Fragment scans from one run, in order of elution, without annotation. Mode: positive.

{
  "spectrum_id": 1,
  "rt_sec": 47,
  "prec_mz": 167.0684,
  "msms": [[105.015, 81], [105.035, 140], [120.080, 359], [123.076, 81], [125.063, 122], [138.987, 71], [143.993, 78], [162.005, 120], [163.022, 115], [167.070, 999]]
}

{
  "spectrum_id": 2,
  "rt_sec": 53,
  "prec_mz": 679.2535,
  "msms": [[287.122, 18], [337.014, 16], [337.105, 474], [338.104, 65], [365.036, 20], [365.075, 101], [365.136, 999], [366.137, 184], [367.136, 50], [434.954, 18]]
}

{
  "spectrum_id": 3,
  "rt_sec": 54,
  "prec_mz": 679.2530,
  "msms": [[243.099, 34], [337.043, 60], [337.101, 528], [338.110, 168], [365.027, 43], [365.138, 999], [366.089, 36], [366.147, 211], [367.151, 38], [395.049, 23]]
}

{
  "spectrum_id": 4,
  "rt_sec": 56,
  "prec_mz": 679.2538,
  "msms": [[337.106, 545], [337.170, 37], [337.212, 24], [338.090, 145], [339.117, 32], [353.238, 24], [365.133, 999], [366.137, 285], [367.140, 70], [438.106, 25]]
}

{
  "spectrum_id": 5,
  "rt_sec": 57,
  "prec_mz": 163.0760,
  "msms": [[99.072, 92], [105.037, 253], [163.079, 999]]
}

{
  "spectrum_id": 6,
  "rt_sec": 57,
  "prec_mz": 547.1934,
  "msms": [[233.078, 171], [266.996, 27], [275.108, 28], [292.899, 25], [303.032, 27], [336.175, 32], [337.106, 999], [338.056, 39], [338.105, 133], [339.112, 39]]
}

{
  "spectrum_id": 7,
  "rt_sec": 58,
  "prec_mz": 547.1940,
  "msms": [[233.079, 137], [235.101, 23], [246.920, 25], [276.033, 25], [308.084, 22], [333.119, 23], [337.104, 999], [338.073, 52], [338.111, 200], [339.106, 43]]
}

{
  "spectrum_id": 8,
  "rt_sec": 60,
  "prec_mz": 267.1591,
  "msms": [[109.106, 884], [211.061, 634], [217.027, 999], [223.115, 864], [224.139, 807], [242.994, 500], [249.239, 749], [265.083, 461]]
}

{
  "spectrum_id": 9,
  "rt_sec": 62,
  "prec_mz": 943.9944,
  "msms": [[337.110, 950], [382.063, 853], [463.045, 804], [489.085, 487], [685.807, 731], [752.979, 999], [754.879, 975], [771.933, 707], [785.036, 877], [811.942, 707]]
}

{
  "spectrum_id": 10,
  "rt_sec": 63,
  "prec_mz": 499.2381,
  "msms": [[203.023, 164], [225.003, 154], [233.082, 133], [261.103, 285], [305.008, 135], [311.172, 164], [337.112, 268], [338.094, 138], [365.136, 999], [366.137, 410]]
}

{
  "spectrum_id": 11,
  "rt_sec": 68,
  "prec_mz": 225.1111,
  "msms": [[167.082, 213], [191.075, 82], [194.999, 217], [206.049, 180], [206.073, 240], [209.144, 221], [225.111, 999]]
}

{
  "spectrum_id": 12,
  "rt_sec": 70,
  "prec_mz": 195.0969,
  "msms": [[105.029, 999], [189.028, 353]]
}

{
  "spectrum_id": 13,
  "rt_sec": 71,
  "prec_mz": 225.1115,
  "msms": [[105.033, 781], [136.074, 973], [175.077, 717], [179.053, 999], [182.995, 819], [183.070, 730], [189.121, 487], [205.029, 704], [206.052, 551], [207.140, 691]]
}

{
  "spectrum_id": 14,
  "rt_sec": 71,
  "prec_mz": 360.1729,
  "msms": [[105.031, 164], [118.077, 70], [163.075, 999], [164.060, 106], [164.080, 205], [179.084, 56], [184.077, 67], [185.074, 71], [201.027, 96], [301.048, 56]]
}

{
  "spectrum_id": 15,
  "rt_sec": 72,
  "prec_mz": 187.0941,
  "msms": [[123.080, 84], [127.072, 98], [131.072, 104], [141.018, 70], [144.104, 81], [169.082, 78], [171.041, 65], [187.093, 999]]
}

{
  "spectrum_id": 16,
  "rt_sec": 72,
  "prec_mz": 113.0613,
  "msms": [[95.054, 104], [96.090, 114], [113.060, 999]]
}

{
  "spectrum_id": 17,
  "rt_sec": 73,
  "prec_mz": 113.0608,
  "msms": [[95.050, 63], [113.062, 999]]
}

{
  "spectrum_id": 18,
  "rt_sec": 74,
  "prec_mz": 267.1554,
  "msms": [[112.125, 666], [154.957, 833], [181.047, 916], [182.019, 933], [207.066, 999], [247.225, 599], [249.118, 849], [249.151, 583]]
}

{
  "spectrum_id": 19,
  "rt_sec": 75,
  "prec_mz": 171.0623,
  "msms": [[93.032, 969], [97.023, 720], [97.103, 176], [111.049, 514], [139.040, 999], [143.062, 720], [150.012, 661], [153.097, 675], [166.004, 690]]
}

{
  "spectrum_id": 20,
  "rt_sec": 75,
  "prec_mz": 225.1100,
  "msms": [[155.054, 122], [163.078, 81], [169.023, 120], [178.051, 85], [184.090, 48], [206.064, 133], [207.098, 111], [207.124, 81], [208.144, 160], [225.108, 999]]
}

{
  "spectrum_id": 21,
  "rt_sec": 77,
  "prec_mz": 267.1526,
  "msms": [[160.986, 542], [163.065, 728], [171.112, 528], [194.050, 685], [207.073, 714], [209.075, 899], [229.207, 385], [231.124, 999], [252.091, 728], [265.151, 428]]
}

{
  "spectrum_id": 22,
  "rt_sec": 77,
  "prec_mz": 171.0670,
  "msms": [[107.051, 161], [120.968, 180], [139.041, 139], [151.082, 237], [153.047, 135], [153.093, 184], [153.123, 207], [157.016, 210], [159.013, 154], [171.068, 999]]
}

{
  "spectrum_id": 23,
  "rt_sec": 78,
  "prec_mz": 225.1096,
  "msms": [[151.028, 163], [155.062, 197], [178.113, 140], [196.099, 166], [207.139, 155], [207.840, 136], [209.155, 284], [225.113, 999]]
}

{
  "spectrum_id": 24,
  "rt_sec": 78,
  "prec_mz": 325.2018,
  "msms": [[143.102, 177], [157.071, 180], [200.146, 177], [217.147, 219], [265.215, 229], [267.158, 190], [271.221, 200], [291.178, 203], [323.223, 174], [325.199, 999]]
}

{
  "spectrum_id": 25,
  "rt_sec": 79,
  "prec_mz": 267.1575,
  "msms": [[195.010, 758], [250.145, 999], [251.064, 925]]
}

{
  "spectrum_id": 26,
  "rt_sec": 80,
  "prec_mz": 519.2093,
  "msms": [[118.978, 77], [159.091, 90], [188.068, 813], [189.074, 143], [203.047, 50], [205.097, 999], [206.095, 178], [337.077, 50], [337.102, 173], [365.102, 46]]
}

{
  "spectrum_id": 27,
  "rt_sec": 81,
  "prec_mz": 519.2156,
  "msms": [[105.035, 49], [159.092, 126], [188.066, 547], [189.081, 102], [205.098, 999], [206.086, 49], [206.108, 47], [337.116, 45], [357.122, 45], [359.021, 62]]
}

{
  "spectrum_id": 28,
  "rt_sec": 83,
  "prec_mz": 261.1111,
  "msms": [[107.084, 347], [143.098, 625], [144.111, 763], [171.083, 985], [180.091, 847], [193.210, 361], [217.073, 569], [227.049, 680], [243.028, 999], [244.106, 847]]
}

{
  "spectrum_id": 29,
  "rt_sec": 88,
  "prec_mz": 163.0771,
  "msms": [[105.031, 339], [163.075, 999]]
}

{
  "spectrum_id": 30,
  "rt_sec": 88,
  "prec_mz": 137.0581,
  "msms": [[120.086, 142], [137.060, 999]]
}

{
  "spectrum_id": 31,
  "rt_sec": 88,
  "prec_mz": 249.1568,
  "msms": [[95.084, 773], [137.032, 654], [163.073, 357], [169.125, 404], [195.094, 761], [197.016, 702], [215.012, 999]]
}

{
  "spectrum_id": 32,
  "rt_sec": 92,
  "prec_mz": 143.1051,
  "msms": [[84.965, 34], [97.102, 162], [107.077, 139], [122.004, 93], [125.075, 164], [125.091, 246], [143.104, 999]]
}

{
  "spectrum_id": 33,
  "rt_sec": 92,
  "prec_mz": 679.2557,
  "msms": [[197.054, 19], [255.088, 19], [335.098, 23], [337.106, 589], [338.060, 19], [338.107, 140], [339.121, 21], [365.135, 999], [366.134, 223], [367.147, 57]]
}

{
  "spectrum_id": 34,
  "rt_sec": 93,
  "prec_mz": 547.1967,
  "msms": [[233.078, 157], [234.085, 51], [317.170, 24], [337.039, 107], [337.105, 999], [338.021, 35], [338.101, 147], [339.095, 44], [339.113, 71], [407.053, 35]]
}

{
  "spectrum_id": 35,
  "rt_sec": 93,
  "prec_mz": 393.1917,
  "msms": [[149.021, 144], [157.090, 150], [233.031, 188], [233.077, 999], [234.062, 191], [234.089, 362], [235.079, 152], [261.081, 234], [263.081, 201], [389.233, 174]]
}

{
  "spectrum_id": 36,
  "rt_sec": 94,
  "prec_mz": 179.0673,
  "msms": [[91.053, 138], [98.074, 196], [179.068, 999]]
}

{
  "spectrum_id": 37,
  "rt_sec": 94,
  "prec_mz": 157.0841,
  "msms": [[118.999, 165], [139.057, 264], [139.099, 209], [147.033, 179], [148.001, 148], [148.186, 48], [157.082, 999]]
}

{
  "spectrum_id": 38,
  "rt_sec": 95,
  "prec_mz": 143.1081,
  "msms": [[83.085, 190], [95.086, 185], [107.069, 110], [107.087, 132], [114.100, 55], [125.088, 110], [125.104, 149], [125.953, 171], [131.974, 193], [143.110, 999]]
}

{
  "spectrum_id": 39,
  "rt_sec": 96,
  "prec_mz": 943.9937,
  "msms": [[280.033, 57], [321.217, 48], [348.003, 51], [358.969, 67], [374.073, 60], [379.049, 61], [475.029, 50], [573.097, 67], [789.985, 71], [943.997, 999]]
}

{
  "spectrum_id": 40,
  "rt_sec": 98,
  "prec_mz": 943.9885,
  "msms": [[163.077, 64], [303.087, 64], [337.099, 126], [357.098, 69], [413.078, 75], [545.954, 84], [570.489, 92], [708.937, 102], [797.003, 70], [943.998, 999]]
}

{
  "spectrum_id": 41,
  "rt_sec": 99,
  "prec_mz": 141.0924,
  "msms": [[95.083, 379], [97.031, 256], [97.062, 999], [99.080, 331], [113.094, 646], [123.067, 182], [131.976, 208]]
}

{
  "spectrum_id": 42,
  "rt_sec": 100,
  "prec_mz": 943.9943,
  "msms": [[243.009, 655], [303.082, 655], [368.956, 818], [369.055, 818], [370.903, 589], [389.058, 655], [664.354, 999], [665.155, 475], [746.647, 786], [812.076, 917]]
}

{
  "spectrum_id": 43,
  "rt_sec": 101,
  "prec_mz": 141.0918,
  "msms": [[95.085, 929], [96.055, 417], [97.057, 460], [97.068, 660], [99.083, 530], [99.950, 513], [113.072, 582], [113.093, 999], [113.942, 486], [123.079, 400]]
}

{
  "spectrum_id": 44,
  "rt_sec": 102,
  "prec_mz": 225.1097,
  "msms": [[91.050, 126], [151.079, 210], [183.004, 111], [191.181, 260], [197.126, 70], [206.071, 140], [213.976, 190], [219.787, 55], [221.070, 172], [225.111, 999]]
}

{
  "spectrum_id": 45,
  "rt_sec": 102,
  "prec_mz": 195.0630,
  "msms": [[154.921, 156], [178.062, 145], [195.061, 999]]
}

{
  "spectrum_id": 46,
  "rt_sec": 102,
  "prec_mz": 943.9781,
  "msms": [[233.078, 573], [247.081, 514], [303.085, 999], [325.158, 793], [340.129, 705], [413.111, 838], [456.066, 735], [566.922, 529], [701.185, 647], [768.698, 514]]
}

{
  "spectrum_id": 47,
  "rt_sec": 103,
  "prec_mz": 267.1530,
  "msms": [[111.080, 915], [137.128, 746], [155.113, 802], [184.058, 717], [201.937, 591], [215.019, 999], [244.991, 717], [247.061, 577], [265.073, 915], [265.194, 535]]
}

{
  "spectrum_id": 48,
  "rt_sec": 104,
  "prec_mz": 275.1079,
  "msms": [[155.850, 174], [159.115, 181], [201.020, 168], [202.073, 57], [221.149, 117], [226.248, 165], [233.072, 162], [253.993, 41], [254.058, 95], [275.108, 999]]
}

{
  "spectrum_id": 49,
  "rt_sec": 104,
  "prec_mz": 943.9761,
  "msms": [[383.109, 78], [424.429, 100], [469.084, 122], [483.394, 100], [509.782, 103], [585.047, 108], [671.962, 88], [694.437, 83], [941.014, 122], [943.966, 999]]
}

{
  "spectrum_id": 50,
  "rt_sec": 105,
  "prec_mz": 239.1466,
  "msms": [[89.063, 207], [105.035, 524], [133.089, 496], [151.096, 203], [152.087, 193], [163.045, 196], [163.079, 999], [164.078, 171], [167.050, 203], [177.064, 164]]
}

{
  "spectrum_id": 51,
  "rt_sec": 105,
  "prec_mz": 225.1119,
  "msms": [[109.057, 738], [137.017, 999], [157.071, 615], [191.173, 584], [209.077, 707]]
}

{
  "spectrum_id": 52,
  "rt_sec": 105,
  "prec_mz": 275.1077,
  "msms": [[149.069, 91], [174.103, 148], [211.989, 92], [219.058, 82], [235.056, 91], [253.024, 82], [273.025, 64], [273.087, 91], [275.111, 999]]
}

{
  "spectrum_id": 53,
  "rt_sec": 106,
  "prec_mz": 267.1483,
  "msms": [[125.097, 619], [178.069, 999], [199.063, 630], [223.057, 868], [227.007, 445], [234.998, 445], [240.005, 597], [245.053, 141], [249.144, 749], [265.144, 413]]
}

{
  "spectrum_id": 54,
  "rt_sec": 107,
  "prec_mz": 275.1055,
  "msms": [[241.064, 96], [247.078, 158], [275.109, 999]]
}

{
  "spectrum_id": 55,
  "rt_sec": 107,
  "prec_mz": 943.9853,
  "msms": [[223.075, 123], [337.097, 84], [350.055, 101], [499.117, 108], [549.220, 93], [560.157, 153], [565.994, 103], [585.062, 89], [633.332, 138], [943.998, 999]]
}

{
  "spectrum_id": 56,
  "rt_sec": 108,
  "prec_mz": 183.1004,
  "msms": [[95.087, 83], [97.067, 76], [97.962, 61], [136.121, 59], [181.056, 44], [183.098, 999]]
}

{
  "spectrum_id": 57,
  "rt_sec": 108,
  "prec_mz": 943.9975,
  "msms": [[242.050, 94], [320.890, 98], [394.043, 103], [414.936, 160], [477.163, 143], [545.940, 108], [642.847, 152], [677.955, 124], [718.173, 103], [943.984, 999]]
}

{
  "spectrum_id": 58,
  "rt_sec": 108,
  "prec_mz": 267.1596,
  "msms": [[163.146, 239], [165.024, 106], [193.044, 230], [193.085, 109], [215.023, 114], [243.014, 162], [250.985, 159], [265.046, 125], [265.080, 180], [267.156, 999]]
}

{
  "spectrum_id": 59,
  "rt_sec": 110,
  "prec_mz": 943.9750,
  "msms": [[229.039, 732], [413.082, 799], [533.960, 616], [550.393, 999], [625.201, 816], [626.437, 699], [636.113, 716], [685.152, 716], [773.102, 999], [804.819, 749]]
}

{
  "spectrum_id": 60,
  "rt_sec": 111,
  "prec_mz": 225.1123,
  "msms": [[167.058, 100], [179.073, 72], [180.062, 63], [197.018, 64], [210.143, 82], [225.109, 999]]
}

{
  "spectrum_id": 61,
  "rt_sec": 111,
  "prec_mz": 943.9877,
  "msms": [[338.088, 999], [339.221, 633], [433.941, 616], [449.179, 783], [532.671, 832], [559.124, 799], [628.972, 816], [629.270, 899], [630.088, 599], [639.954, 683]]
}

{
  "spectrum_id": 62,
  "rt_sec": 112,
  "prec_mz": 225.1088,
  "msms": [[133.107, 156], [167.140, 83], [205.020, 101], [207.080, 59], [210.967, 105], [215.134, 156], [219.049, 149], [221.040, 184], [221.072, 121], [225.110, 999]]
}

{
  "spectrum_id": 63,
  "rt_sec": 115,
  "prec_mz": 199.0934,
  "msms": [[182.079, 83], [183.096, 108], [199.096, 999]]
}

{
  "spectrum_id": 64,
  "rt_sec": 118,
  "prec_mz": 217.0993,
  "msms": [[119.087, 144], [139.117, 204], [144.086, 373], [165.084, 160], [171.092, 99], [183.078, 239], [183.097, 364], [195.937, 198], [201.119, 166], [217.098, 999]]
}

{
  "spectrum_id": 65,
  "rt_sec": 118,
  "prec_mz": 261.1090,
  "msms": [[85.044, 482], [95.083, 491], [125.053, 482], [141.079, 508], [153.081, 999], [155.066, 517], [205.093, 421], [219.105, 438], [239.058, 491], [256.128, 429]]
}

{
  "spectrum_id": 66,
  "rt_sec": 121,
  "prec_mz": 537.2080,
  "msms": [[292.073, 28], [303.059, 55], [303.088, 75], [309.072, 29], [337.027, 55], [337.102, 999], [338.067, 110], [338.102, 141], [339.103, 50], [495.070, 39]]
}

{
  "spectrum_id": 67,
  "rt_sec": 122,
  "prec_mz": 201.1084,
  "msms": [[100.967, 658], [183.140, 976], [185.127, 999]]
}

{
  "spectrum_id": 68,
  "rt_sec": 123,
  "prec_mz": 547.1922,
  "msms": [[95.050, 21], [134.971, 23], [233.042, 22], [233.075, 130], [336.992, 46], [337.104, 999], [338.047, 34], [338.111, 112], [339.110, 28], [365.140, 28]]
}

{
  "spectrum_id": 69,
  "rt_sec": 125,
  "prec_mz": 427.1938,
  "msms": [[163.059, 125], [165.096, 113], [203.106, 127], [211.103, 135], [217.127, 123], [227.122, 190], [247.121, 132], [265.104, 137], [265.144, 999], [293.085, 133]]
}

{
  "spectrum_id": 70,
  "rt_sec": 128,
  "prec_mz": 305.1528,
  "msms": [[137.061, 999], [138.060, 319], [155.018, 137], [178.949, 144], [184.063, 161], [235.028, 182], [241.046, 163], [259.137, 126], [287.147, 137], [293.075, 142]]
}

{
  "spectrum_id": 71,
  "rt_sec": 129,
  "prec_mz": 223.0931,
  "msms": [[162.035, 59], [168.038, 130], [187.101, 170], [203.001, 152], [203.057, 204], [205.194, 223], [219.066, 105], [223.090, 999]]
}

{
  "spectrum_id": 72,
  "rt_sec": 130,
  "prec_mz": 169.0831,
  "msms": [[109.033, 820], [109.077, 484], [141.052, 999], [141.095, 289], [151.057, 476], [160.082, 468]]
}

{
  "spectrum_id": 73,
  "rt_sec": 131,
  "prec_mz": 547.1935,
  "msms": [[207.102, 22], [233.049, 37], [233.075, 150], [234.070, 38], [337.054, 151], [337.103, 999], [338.107, 259], [339.122, 37], [365.131, 23], [545.134, 30]]
}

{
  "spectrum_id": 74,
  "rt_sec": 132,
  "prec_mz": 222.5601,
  "msms": [[136.104, 846], [165.094, 999], [167.076, 914], [168.858, 305], [205.068, 778], [219.057, 813]]
}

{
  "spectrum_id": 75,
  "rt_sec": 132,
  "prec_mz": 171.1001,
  "msms": [[87.049, 648], [99.084, 364], [129.047, 864], [150.017, 769], [152.954, 702], [153.093, 999], [154.098, 972], [155.035, 972], [159.027, 756]]
}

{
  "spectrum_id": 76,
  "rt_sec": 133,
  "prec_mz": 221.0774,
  "msms": [[136.105, 27], [176.153, 65], [180.002, 38], [187.082, 65], [193.083, 28], [205.109, 31], [205.151, 53], [214.931, 35], [215.022, 31], [221.078, 999]]
}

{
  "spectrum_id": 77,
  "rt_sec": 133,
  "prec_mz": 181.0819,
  "msms": [[93.071, 95], [95.974, 124], [105.034, 133], [107.050, 118], [111.030, 94], [135.089, 78], [152.954, 92], [159.964, 90], [163.074, 159], [181.085, 999]]
}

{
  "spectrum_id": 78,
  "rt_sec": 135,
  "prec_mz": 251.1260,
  "msms": [[111.058, 909], [121.105, 830], [125.128, 999], [177.052, 932], [191.071, 684], [217.092, 516], [221.061, 617], [223.091, 830], [238.057, 617], [249.119, 550]]
}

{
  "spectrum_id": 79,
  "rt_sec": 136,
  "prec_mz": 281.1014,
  "msms": [[176.055, 209], [182.998, 250], [183.052, 242], [185.078, 728], [207.014, 224], [234.937, 218], [248.072, 215], [249.111, 221], [251.092, 307], [263.089, 999]]
}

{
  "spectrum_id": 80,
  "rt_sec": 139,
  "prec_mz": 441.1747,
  "msms": [[112.013, 124], [181.037, 108], [233.075, 427], [241.091, 139], [303.039, 159], [303.074, 148], [303.149, 124], [311.011, 122], [325.060, 113], [441.177, 999]]
}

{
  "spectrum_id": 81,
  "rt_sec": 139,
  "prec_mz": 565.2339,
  "msms": [[149.069, 41], [197.119, 37], [207.133, 38], [251.125, 999], [252.126, 170], [303.087, 105], [337.106, 127], [338.092, 54], [365.132, 83], [563.124, 38]]
}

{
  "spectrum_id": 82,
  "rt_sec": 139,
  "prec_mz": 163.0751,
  "msms": [[105.018, 308], [105.033, 999], [106.041, 192], [163.072, 695]]
}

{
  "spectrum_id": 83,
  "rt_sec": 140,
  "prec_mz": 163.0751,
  "msms": [[105.032, 999], [109.107, 299], [127.064, 331], [130.940, 261]]
}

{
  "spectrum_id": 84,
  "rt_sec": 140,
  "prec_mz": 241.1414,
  "msms": [[113.075, 82], [132.075, 65], [164.071, 73], [181.088, 67], [197.133, 92], [223.006, 62], [223.135, 85], [225.118, 73], [233.069, 90], [241.139, 999]]
}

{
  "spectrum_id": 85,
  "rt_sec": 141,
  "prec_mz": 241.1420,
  "msms": [[95.088, 283], [105.032, 333], [106.039, 301], [125.079, 255], [127.003, 278], [134.029, 301], [136.080, 374], [197.126, 999], [201.173, 297], [225.119, 461]]
}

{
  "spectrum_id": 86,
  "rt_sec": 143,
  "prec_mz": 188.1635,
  "msms": [[86.062, 331], [87.048, 218], [95.087, 263], [123.083, 348], [124.083, 234], [141.063, 112], [141.088, 234], [151.079, 321], [169.088, 271], [188.163, 999]]
}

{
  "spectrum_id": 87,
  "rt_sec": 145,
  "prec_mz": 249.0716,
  "msms": [[123.048, 228], [162.052, 221], [171.072, 251], [191.065, 184], [205.080, 170], [207.109, 160], [225.968, 180], [231.022, 184], [231.067, 156], [249.069, 999]]
}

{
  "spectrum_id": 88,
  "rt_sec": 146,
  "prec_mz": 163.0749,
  "msms": [[104.999, 148], [105.037, 999]]
}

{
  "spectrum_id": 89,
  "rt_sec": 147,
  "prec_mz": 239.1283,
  "msms": [[105.025, 202], [133.088, 183], [163.040, 400], [163.056, 458], [163.080, 999], [193.080, 198], [205.117, 172], [221.021, 229], [221.119, 168], [223.136, 160]]
}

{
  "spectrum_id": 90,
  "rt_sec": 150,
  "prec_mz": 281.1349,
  "msms": [[99.083, 44], [168.099, 42], [176.065, 46], [185.129, 41], [193.112, 48], [247.248, 57], [265.103, 50], [265.137, 150], [279.084, 51], [281.138, 999]]
}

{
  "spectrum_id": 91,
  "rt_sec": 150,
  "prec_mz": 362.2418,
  "msms": [[163.078, 679], [164.082, 101], [199.039, 75], [234.986, 69], [235.069, 67], [238.031, 70], [272.997, 79], [313.123, 67], [360.145, 97], [362.238, 999]]
}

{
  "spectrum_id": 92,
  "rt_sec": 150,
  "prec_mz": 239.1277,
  "msms": [[105.035, 707], [113.097, 430], [137.092, 423], [163.037, 547], [163.076, 999], [179.068, 423], [180.998, 510], [182.070, 474], [211.071, 488], [215.063, 416]]
}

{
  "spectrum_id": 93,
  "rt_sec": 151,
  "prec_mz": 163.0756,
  "msms": [[105.031, 999], [131.039, 268], [131.059, 257]]
}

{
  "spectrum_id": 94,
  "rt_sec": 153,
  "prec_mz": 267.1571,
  "msms": [[111.040, 61], [152.074, 70], [161.999, 67], [175.060, 82], [187.088, 96], [193.076, 58], [250.129, 60], [251.082, 61], [251.129, 72], [267.155, 999]]
}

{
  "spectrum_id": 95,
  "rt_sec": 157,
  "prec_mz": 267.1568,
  "msms": [[153.089, 103], [203.149, 110], [222.124, 86], [231.122, 165], [232.125, 118], [249.069, 90], [249.117, 202], [249.152, 288], [265.142, 80], [267.155, 999]]
}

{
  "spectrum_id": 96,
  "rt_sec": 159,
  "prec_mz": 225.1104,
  "msms": [[99.041, 67], [121.029, 192], [125.092, 87], [163.076, 71], [164.113, 57], [165.053, 157], [173.104, 57], [179.113, 84], [209.153, 134], [225.108, 999]]
}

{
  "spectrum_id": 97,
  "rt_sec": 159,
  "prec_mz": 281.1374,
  "msms": [[124.094, 105], [157.122, 87], [161.011, 95], [163.072, 101], [197.016, 96], [207.069, 90], [211.152, 124], [265.134, 146], [265.254, 151], [281.139, 999]]
}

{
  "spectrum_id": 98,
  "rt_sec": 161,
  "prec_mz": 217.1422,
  "msms": [[105.032, 125], [107.082, 168], [121.091, 166], [175.084, 144], [197.013, 136], [199.134, 117], [201.113, 144], [201.150, 114], [215.023, 133], [217.141, 999]]
}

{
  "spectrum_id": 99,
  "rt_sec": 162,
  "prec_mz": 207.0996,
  "msms": [[95.017, 59], [127.115, 53], [137.043, 59], [137.096, 55], [149.102, 49], [149.131, 49], [161.088, 64], [171.099, 57], [189.092, 54], [207.099, 999]]
}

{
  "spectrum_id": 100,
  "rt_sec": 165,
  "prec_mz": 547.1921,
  "msms": [[177.091, 24], [233.079, 103], [234.081, 27], [337.102, 999], [338.053, 24], [338.082, 60], [338.112, 219], [339.118, 74], [365.118, 24], [454.110, 24]]
}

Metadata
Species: Homo sapiens
Acquired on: maXis
Study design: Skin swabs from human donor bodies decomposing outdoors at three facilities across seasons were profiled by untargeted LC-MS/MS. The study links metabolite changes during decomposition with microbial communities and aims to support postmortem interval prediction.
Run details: clinical group: deceased; extract: 80% methanol; material: skin swab; method: reverse phase C18, positive ESI, maXis II; treatment: decomposition of donor body outdoors
Title: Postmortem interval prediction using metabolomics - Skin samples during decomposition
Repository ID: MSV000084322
